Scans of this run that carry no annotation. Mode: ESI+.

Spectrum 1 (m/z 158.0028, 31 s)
strong (>30%): 97.008 106.992 125.003
medium (5-30%): 78.998
weak (<5%): 158.003

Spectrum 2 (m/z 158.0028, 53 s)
strong (>30%): 97.008 106.992 125.003
medium (5-30%): 78.998 84.960
weak (<5%): 98.060 123.117 158.002

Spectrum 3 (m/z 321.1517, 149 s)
strong (>30%): 303.141 321.151

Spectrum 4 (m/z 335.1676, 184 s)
strong (>30%): 303.141 335.166
medium (5-30%): 317.155

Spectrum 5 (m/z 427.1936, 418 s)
strong (>30%): 427.193
weak (<5%): 81.070 93.071 105.070 107.086 109.065 121.101 135.081 161.096 183.064 374.167 381.809 386.162 392.176

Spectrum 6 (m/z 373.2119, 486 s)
strong (>30%): 81.071 83.050 95.086 105.070 107.086 109.101 119.086 121.101 133.101 135.081 145.101 247.021 355.152 355.186

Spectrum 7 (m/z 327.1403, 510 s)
strong (>30%): 327.140
medium (5-30%): 81.070 89.060 93.070 95.086 97.065 109.065 119.085 121.101 123.081 207.101 253.107 281.135 291.196

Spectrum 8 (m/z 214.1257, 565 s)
strong (>30%): 102.001 214.126

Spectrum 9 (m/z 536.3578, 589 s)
strong (>30%): 104.107 536.359
medium (5-30%): 86.097 132.102 178.107

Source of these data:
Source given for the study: environmental samples
Instrument: Q Exactive
Preparation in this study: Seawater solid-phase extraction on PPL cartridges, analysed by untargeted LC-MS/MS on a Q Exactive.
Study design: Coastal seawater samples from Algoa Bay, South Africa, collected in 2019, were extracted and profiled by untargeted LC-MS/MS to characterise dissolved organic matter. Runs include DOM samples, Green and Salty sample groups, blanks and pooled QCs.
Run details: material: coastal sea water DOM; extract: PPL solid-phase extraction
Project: Coastla Survey from Algoa Bay South Africa
